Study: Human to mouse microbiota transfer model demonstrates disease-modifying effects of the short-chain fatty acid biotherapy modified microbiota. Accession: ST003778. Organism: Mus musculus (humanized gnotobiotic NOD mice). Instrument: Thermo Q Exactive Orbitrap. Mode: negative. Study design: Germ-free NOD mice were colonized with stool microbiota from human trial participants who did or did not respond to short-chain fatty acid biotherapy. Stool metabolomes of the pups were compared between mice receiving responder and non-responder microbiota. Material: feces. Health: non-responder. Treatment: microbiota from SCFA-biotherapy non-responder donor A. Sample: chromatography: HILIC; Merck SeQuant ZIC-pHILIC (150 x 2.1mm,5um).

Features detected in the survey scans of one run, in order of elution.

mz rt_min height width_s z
126.0559 15.12 3.7e5 23 -
371.1577 15.12 3.5e5 16 -
240.0713 15.12 2.5e5 15 -
143.0348 15.14 1.0e6 53 -
269.0664 15.14 9.0e5 43 1
320.1354 15.14 7.5e5 16 -
373.1598 15.14 4.7e5 15 -
175.0246 15.15 1.5e6 20 -
236.0774 15.15 8.2e5 26 -
205.0715 15.15 7.6e5 48 -
260.1249 15.15 5.5e5 14 -
378.1037 15.15 4.0e5 23 -
313.1520 15.15 3.3e5 16 -
314.0869 15.17 3.9e5 16 -
637.2673 15.17 3.1e5 13 -
162.0408 15.17 2.9e5 15 -
340.1104 15.18 1.4e6 15 -
245.0665 15.18 9.2e5 22 -
291.1197 15.18 3.0e5 22 -
355.1241 15.18 2.6e5 16 -
295.0668 15.18 2.5e5 31 -
211.0012 15.22 8.2e5 17 -
332.1461 15.22 5.7e5 29 -
310.0684 15.22 4.7e5 16 -
132.0261 15.22 3.5e5 10 -
413.1074 15.22 3.3e5 26 -
312.0938 15.22 2.8e5 12 -
309.1455 15.22 2.5e5 14 -
413.1665 15.22 2.4e5 21 -
247.0933 15.23 7.8e5 21 -
243.0178 15.23 5.2e5 63 -
356.0845 15.23 4.5e5 12 -
451.1668 15.23 3.8e5 10 -
357.1422 15.23 3.3e5 16 -
600.2730 15.25 2.9e5 16 -
187.9876 15.25 2.5e5 16 -
374.1678 15.26 1.7e6 16 1
154.0120 15.26 1.3e6 16 -
90.9712 15.26 1.2e6 9 -
171.0297 15.26 8.8e5 22 -
